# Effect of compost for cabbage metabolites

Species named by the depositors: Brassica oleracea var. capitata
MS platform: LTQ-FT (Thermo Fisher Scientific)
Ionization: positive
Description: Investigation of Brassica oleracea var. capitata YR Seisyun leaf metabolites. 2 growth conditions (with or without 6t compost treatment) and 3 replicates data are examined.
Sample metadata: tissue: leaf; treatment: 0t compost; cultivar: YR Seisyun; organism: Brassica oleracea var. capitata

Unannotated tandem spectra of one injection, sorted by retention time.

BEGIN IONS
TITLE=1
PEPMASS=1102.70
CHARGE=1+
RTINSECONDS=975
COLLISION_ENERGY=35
339.10 7
485.26 27
486.27 22
504.20 4
536.22 4
607.32 9
608.40 9
633.36 4
647.23 35
648.36 34
665.23 96
666.28 100
891.33 7
892.37 13
893.45 9
971.09 5
989.55 4
1043.67 11
1044.48 14
1074.64 5
1083.56 13
1084.59 44
END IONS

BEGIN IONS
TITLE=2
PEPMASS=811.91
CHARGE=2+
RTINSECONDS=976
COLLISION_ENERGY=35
666.28 12
667.11 4
680.28 47
681.02 17
723.15 13
728.67 3
736.84 100
737.56 31
788.59 24
793.76 10
802.25 8
995.42 3
1065.49 4
1066.51 7
1164.67 8
1165.58 17
1166.56 6
1222.57 8
1223.64 3
END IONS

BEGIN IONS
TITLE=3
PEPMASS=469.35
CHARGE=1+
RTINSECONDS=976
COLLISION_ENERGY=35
147.08 14
218.93 16
244.82 26
263.42 18
282.85 13
307.14 100
314.21 16
322.64 10
356.38 21
363.37 39
366.02 61
393.90 37
411.33 10
420.15 16
440.23 15
443.32 17
447.40 29
451.63 53
453.10 23
457.41 60
459.54 39
460.16 35
END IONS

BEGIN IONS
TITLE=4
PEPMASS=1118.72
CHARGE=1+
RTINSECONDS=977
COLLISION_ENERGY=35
445.29 23
1002.39 26
1099.92 100
END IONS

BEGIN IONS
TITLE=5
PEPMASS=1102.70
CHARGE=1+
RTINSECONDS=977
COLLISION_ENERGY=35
339.21 6
372.23 4
485.28 21
486.23 20
504.12 4
607.30 11
608.29 4
647.30 25
648.25 23
665.28 100
666.37 59
745.33 4
874.80 4
891.54 6
892.44 10
893.47 5
970.38 4
971.56 6
1043.46 14
1044.45 15
1083.59 24
1084.56 32
END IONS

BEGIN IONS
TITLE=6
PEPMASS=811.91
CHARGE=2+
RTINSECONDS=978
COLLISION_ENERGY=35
666.46 16
680.25 48
681.01 18
722.99 16
728.09 5
736.83 100
737.61 38
788.32 17
789.07 11
794.06 8
802.10 7
1065.63 5
1066.52 5
1164.55 7
1165.61 18
1166.60 6
1222.58 7
1223.62 4
END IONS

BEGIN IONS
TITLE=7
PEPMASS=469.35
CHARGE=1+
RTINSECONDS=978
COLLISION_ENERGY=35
234.25 25
275.11 36
290.17 22
298.02 28
307.27 55
314.13 29
324.29 26
345.64 26
377.28 49
378.80 64
403.77 50
405.23 37
411.65 43
415.97 22
423.98 26
425.40 41
428.05 38
433.45 61
434.28 32
447.77 27
450.98 100
452.10 25
END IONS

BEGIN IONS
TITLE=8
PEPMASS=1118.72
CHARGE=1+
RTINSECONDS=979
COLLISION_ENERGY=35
681.35 33
794.23 92
950.57 100
1037.53 79
END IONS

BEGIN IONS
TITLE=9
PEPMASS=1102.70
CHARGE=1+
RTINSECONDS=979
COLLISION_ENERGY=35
339.18 6
485.32 22
486.28 18
504.37 6
607.22 8
608.39 4
632.33 4
647.29 22
648.32 14
665.30 100
666.30 43
746.39 3
891.43 6
892.49 8
893.40 3
970.51 4
971.50 4
1043.41 12
1044.42 12
1083.60 24
1084.67 26
END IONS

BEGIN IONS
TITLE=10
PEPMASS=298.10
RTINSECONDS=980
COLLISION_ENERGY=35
136.08 100
163.12 6
253.16 5
END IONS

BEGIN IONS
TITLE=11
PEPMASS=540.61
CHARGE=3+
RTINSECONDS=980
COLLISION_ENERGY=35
203.34 8
258.18 10
310.93 20
327.01 17
338.19 8
340.09 17
347.08 54
367.40 9
375.27 12
377.02 15
378.26 20
378.92 10
409.33 13
411.41 12
412.36 15
435.99 14
513.12 25
522.30 51
525.56 53
569.61 17
736.45 100
750.22 36
END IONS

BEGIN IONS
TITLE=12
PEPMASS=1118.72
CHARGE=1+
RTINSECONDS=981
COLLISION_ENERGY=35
391.20 63
601.27 57
668.45 46
974.00 77
986.11 36
1089.64 40
1101.84 100
END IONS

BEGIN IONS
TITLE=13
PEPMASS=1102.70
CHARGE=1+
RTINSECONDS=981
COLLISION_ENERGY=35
339.23 6
391.39 3
485.30 21
486.31 14
504.36 4
607.25 13
608.28 4
632.32 5
647.26 30
648.25 21
665.30 100
666.30 54
891.42 4
892.42 8
893.42 4
970.54 5
971.59 6
989.58 4
1043.52 19
1044.50 17
1083.64 16
1084.71 24
END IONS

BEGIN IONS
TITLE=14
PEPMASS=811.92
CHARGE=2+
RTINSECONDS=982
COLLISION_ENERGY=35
666.26 12
666.97 5
671.72 3
680.27 54
681.03 23
722.89 13
723.62 9
728.08 6
736.78 100
737.53 46
788.63 27
793.56 9
794.48 6
802.35 9
995.52 4
1065.41 4
1066.51 9
1067.55 4
1164.53 9
1165.58 18
1166.56 8
1222.58 8
END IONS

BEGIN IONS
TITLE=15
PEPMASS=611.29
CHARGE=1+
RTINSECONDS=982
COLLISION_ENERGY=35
195.15 15
196.17 7
236.22 5
237.30 5
365.22 7
366.22 11
367.34 5
368.24 6
369.25 11
397.22 41
398.26 99
399.27 29
435.34 3
436.27 6
437.23 14
438.25 5
448.27 46
449.23 100
450.19 35
578.31 27
579.28 15
593.22 5
END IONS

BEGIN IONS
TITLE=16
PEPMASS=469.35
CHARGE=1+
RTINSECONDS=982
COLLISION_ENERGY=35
162.37 24
222.97 33
236.90 29
272.09 20
307.15 96
310.40 23
325.52 20
339.58 34
340.30 28
351.13 23
371.19 68
378.93 27
382.94 34
395.08 29
403.78 25
409.79 24
422.97 100
428.06 77
438.41 49
451.05 70
452.40 91
460.73 62
END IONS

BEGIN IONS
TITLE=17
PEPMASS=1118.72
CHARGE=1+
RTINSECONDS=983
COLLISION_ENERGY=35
411.27 40
813.80 100
1074.46 19
1091.81 18
END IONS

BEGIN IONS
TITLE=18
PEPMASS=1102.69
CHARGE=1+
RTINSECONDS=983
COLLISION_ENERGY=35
339.26 7
357.27 3
485.30 23
486.27 16
504.27 4
607.28 10
608.32 4
632.47 4
647.28 27
648.23 16
665.26 100
666.29 41
745.50 3
891.33 4
892.29 10
970.47 6
971.47 4
988.37 5
1043.42 10
1044.47 13
1083.56 18
1084.70 31
END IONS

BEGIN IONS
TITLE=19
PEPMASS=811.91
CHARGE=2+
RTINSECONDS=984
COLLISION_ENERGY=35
666.22 9
666.94 4
680.41 49
681.41 7
722.78 6
723.51 4
728.08 3
736.99 100
737.95 9
788.51 18
789.48 4
794.00 8
802.51 4
1066.53 6
1164.65 8
1165.58 13
1166.60 6
1222.63 5
END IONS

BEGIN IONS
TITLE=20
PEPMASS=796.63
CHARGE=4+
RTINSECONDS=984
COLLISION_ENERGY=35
490.24 23
619.43 33
690.39 37
691.55 15
719.09 32
758.11 17
760.08 13
762.12 21
768.51 100
774.22 28
777.45 35
778.63 15
783.28 22
825.09 19
844.06 14
850.06 16
864.43 41
865.44 16
898.98 30
993.51 28
994.51 17
1122.43 15
END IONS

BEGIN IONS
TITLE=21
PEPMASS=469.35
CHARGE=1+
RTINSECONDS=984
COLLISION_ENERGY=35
193.99 37
253.12 29
289.51 18
303.04 47
307.18 38
313.00 18
330.20 19
332.97 33
340.13 26
341.45 35
369.77 27
379.24 56
403.75 34
410.10 61
423.17 37
426.39 43
433.23 38
441.57 28
451.18 50
452.37 30
453.11 100
469.06 57
END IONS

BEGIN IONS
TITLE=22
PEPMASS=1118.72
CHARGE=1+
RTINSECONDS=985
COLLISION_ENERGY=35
905.06 60
964.90 79
1009.61 18
1033.44 100
END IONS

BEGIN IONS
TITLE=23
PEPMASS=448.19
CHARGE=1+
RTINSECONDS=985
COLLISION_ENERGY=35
259.19 100
277.25 6
284.11 53
301.22 59
302.20 10
319.20 31
388.20 10
402.17 5
406.25 43
413.11 4
430.27 44
431.23 14
END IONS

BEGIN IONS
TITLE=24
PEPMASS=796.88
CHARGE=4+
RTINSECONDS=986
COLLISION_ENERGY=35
490.26 35
619.39 40
676.22 20
690.40 40
719.16 58
725.13 22
731.40 16
759.56 28
768.54 100
774.29 45
777.47 39
783.44 24
826.28 26
850.00 26
856.20 19
864.50 59
899.15 31
965.86 17
993.43 36
994.50 24
1067.69 16
1122.51 17
END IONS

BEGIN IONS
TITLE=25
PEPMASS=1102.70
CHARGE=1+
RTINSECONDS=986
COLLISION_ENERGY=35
339.25 5
391.26 5
485.33 24
486.24 11
504.29 4
598.38 4
607.23 6
632.51 3
647.26 23
648.25 14
665.26 100
666.35 45
745.25 5
891.41 6
892.38 9
970.47 3
971.40 4
1043.41 12
1044.36 10
1074.71 3
1083.59 17
1084.66 27
END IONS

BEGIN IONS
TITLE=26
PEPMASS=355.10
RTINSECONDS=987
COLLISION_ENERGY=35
145.04 3
163.10 100
END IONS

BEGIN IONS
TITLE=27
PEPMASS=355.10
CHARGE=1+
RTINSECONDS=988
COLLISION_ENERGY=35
145.11 4
163.09 100
END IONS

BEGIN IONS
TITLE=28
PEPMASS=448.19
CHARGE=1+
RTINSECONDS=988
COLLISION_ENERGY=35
259.13 100
277.23 8
284.22 55
301.14 67
302.05 9
319.26 27
388.22 9
402.28 4
406.22 51
413.16 4
430.26 45
431.35 13
END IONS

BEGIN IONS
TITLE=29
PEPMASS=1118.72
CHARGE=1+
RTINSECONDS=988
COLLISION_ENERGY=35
500.56 24
552.43 20
570.56 35
572.50 50
592.48 100
647.42 29
727.99 57
764.19 80
END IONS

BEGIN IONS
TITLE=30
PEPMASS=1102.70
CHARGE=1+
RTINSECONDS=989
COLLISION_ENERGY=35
339.24 6
485.31 25
486.24 22
487.27 4
504.24 7
607.24 9
608.31 6
632.19 5
647.31 29
648.29 19
665.27 100
666.25 85
891.46 5
892.35 18
893.43 7
970.52 5
971.53 6
1043.52 10
1044.47 17
1074.45 6
1083.82 18
1084.70 40
END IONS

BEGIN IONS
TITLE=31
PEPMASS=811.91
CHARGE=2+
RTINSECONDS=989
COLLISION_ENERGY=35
666.25 12
667.08 7
680.20 44
680.90 24
681.52 6
723.04 18
736.78 100
737.54 58
788.30 12
788.97 14
789.71 4
793.15 4
794.13 12
802.27 9
995.50 4
1065.48 4
1066.54 8
1164.68 6
1165.59 19
1166.55 10
1222.60 7
1223.58 6
END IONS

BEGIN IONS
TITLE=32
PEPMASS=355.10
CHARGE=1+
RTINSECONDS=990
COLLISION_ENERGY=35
145.10 4
163.08 100
END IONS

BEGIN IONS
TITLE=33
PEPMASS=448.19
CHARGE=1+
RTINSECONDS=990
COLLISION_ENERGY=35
259.17 100
277.16 13
284.12 53
301.18 73
302.26 7
319.15 32
388.20 7
402.28 3
406.20 49
413.14 5
430.27 43
431.28 11
END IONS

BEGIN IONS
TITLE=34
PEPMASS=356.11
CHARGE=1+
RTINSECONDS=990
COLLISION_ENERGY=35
145.10 3
146.17 3
163.06 100
164.04 95
END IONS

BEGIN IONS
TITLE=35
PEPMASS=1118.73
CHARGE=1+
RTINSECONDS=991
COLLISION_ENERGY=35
380.17 17
391.06 22
427.25 31
728.31 11
745.03 7
746.15 23
762.80 100
763.85 58
776.12 16
1081.66 6
END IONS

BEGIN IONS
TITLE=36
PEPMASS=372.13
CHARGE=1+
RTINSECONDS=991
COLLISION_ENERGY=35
129.05 41
147.09 20
163.23 65
218.33 22
237.41 27
266.23 17
286.21 15
294.43 68
296.63 19
300.49 36
307.15 16
314.06 15
315.90 100
326.50 21
328.35 21
330.06 22
331.32 15
341.86 17
344.17 48
351.42 17
354.88 68
356.03 16
END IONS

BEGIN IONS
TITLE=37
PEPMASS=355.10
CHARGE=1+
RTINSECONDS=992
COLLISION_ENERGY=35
145.13 4
163.08 100
END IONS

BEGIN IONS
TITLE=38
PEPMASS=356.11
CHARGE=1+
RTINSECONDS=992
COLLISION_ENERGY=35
145.12 4
146.05 3
163.10 87
164.05 100
END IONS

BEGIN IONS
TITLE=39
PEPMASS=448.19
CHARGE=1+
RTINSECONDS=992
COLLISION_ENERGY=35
259.16 100
277.09 9
284.25 48
301.18 67
302.11 11
319.21 27
388.16 8
402.30 4
406.20 50
413.27 3
430.17 45
431.11 13
END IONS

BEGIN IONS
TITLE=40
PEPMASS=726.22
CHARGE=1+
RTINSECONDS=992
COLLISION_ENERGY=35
324.42 31
433.18 62
472.30 17
496.22 80
548.90 24
594.39 19
597.30 26
612.86 35
613.48 13
616.41 32
633.51 23
688.03 35
692.54 65
707.93 55
709.06 100
END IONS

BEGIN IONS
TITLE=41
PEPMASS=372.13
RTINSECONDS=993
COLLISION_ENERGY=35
147.17 13
149.02 11
216.86 12
218.10 24
266.36 14
282.10 8
301.09 17
308.21 27
311.25 24
313.71 12
314.58 24
322.59 31
328.19 22
331.19 23
336.32 15
343.23 10
343.99 13
345.27 16
348.90 7
354.29 100
356.30 13
357.20 7
END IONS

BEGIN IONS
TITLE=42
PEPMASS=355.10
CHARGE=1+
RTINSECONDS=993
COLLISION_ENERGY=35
145.12 4
163.09 100
END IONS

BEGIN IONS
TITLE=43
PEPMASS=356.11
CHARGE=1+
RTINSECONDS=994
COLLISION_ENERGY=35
146.17 4
163.05 87
164.03 100
END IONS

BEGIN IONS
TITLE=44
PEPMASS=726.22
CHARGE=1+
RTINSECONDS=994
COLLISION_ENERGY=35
321.60 45
380.18 17
413.33 46
471.31 78
472.39 100
516.79 82
543.45 48
564.16 30
582.34 14
597.69 73
608.30 20
681.39 44
708.09 58
END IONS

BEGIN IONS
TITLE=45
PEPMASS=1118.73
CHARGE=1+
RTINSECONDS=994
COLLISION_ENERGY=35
332.32 6
363.25 12
380.37 8
389.08 3
398.11 7
408.95 3
538.46 6
553.48 4
554.12 11
571.31 5
572.02 6
727.75 11
728.39 4
745.09 6
746.04 28
762.87 42
763.92 100
785.02 7
1011.24 7
END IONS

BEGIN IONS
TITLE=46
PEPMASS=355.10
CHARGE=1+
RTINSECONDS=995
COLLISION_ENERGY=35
145.10 3
163.08 100
END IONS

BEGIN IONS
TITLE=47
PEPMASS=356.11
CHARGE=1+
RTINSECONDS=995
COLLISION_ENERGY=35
146.17 4
163.07 100
164.11 82
193.09 6
END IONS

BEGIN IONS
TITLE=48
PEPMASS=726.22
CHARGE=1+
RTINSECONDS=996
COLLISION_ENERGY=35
216.05 16
284.09 11
342.17 7
377.91 15
415.41 12
442.51 42
472.49 28
478.27 15
500.99 10
511.08 18
525.62 13
578.47 11
581.89 19
584.16 5
590.01 22
598.40 5
607.25 10
611.31 37
694.81 15
707.31 69
714.44 13
715.80 100
END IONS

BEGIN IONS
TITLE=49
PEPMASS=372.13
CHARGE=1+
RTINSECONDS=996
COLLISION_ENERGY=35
147.22 24
165.02 8
193.25 8
217.22 27
240.57 20
246.08 14
251.07 16
262.50 16
283.48 43
286.01 9
287.07 48
300.86 7
310.43 25
314.97 6
327.31 16
328.30 24
329.11 29
354.38 100
355.54 10
356.22 44
357.24 11
END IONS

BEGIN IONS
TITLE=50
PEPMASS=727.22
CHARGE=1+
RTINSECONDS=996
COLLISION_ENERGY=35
290.93 51
345.26 69
351.42 17
357.14 17
390.94 53
469.52 21
482.33 29
529.00 10
552.96 61
564.74 56
598.01 35
616.20 9
645.82 65
663.02 8
667.08 23
708.98 53
711.33 81
716.73 100
END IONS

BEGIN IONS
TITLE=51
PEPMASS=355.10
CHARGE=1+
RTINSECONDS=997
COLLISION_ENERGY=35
145.11 3
163.06 100
END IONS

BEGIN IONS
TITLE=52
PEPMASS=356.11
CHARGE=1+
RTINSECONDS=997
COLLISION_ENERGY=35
145.21 4
146.16 3
163.10 90
164.07 100
END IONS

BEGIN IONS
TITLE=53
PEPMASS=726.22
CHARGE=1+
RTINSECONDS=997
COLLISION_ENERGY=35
243.17 17
377.76 27
390.16 30
428.24 22
435.11 24
569.65 35
595.47 100
597.40 48
605.35 72
627.38 59
633.75 36
651.93 70
662.55 30
707.89 41
END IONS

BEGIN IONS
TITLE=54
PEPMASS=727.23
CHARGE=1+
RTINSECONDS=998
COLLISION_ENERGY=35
283.77 10
327.18 22
345.11 42
357.09 37
391.11 66
456.28 11
463.78 12
468.61 69
489.08 8
497.72 36
525.57 15
535.15 41
566.79 7
571.41 54
594.29 28
612.36 100
646.22 77
681.48 12
709.21 72
END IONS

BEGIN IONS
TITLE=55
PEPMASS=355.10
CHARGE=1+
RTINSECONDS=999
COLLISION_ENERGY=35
145.14 4
163.09 100
END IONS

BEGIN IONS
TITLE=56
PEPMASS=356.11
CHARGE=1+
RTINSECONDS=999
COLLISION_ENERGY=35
145.05 3
146.12 3
163.06 76
164.06 100
END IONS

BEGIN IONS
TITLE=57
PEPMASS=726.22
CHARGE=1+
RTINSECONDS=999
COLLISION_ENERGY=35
245.05 5
422.07 15
496.28 10
551.98 6
608.40 7
618.26 5
691.08 17
697.64 49
704.60 45
708.06 100
708.68 3
END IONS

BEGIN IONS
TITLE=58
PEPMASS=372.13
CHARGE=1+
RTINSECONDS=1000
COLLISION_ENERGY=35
132.22 12
133.27 11
149.40 15
196.15 11
197.93 22
201.15 13
205.42 12
218.26 100
226.08 12
258.38 16
300.29 17
314.44 19
315.34 28
316.05 31
329.22 11
331.13 16
340.18 22
351.06 38
354.34 98
355.14 28
356.05 39
362.82 13
END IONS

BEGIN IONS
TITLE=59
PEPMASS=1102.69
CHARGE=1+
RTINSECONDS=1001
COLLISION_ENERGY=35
339.20 8
372.23 4
485.20 21
486.21 20
504.12 7
514.33 4
607.25 12
608.28 9
647.28 32
648.24 16
665.28 100
666.33 80
874.42 5
891.46 5
892.36 11
893.35 5
970.77 5
971.47 5
1043.38 7
1044.50 21
1083.61 14
1084.57 34
END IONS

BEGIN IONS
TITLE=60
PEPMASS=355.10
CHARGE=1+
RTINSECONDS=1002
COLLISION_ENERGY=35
145.08 4
163.10 100
END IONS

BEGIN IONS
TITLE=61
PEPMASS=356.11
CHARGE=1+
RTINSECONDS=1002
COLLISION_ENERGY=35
145.12 5
146.15 4
163.06 87
164.12 100
END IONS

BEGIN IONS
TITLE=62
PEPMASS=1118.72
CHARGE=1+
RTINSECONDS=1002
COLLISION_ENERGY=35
343.91 25
571.01 24
663.16 10
728.00 38
762.90 32
763.91 100
781.27 56
923.31 33
1090.87 37
END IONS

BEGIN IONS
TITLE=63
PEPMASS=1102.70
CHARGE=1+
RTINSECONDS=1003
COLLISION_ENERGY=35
339.19 6
391.25 4
485.33 21
486.29 21
487.33 7
504.26 7
607.35 8
647.24 23
648.32 24
665.29 100
666.26 76
834.04 4
874.28 4
891.42 7
892.42 7
893.40 8
971.50 8
989.55 6
1043.57 10
1044.46 18
1083.57 12
1084.62 34
END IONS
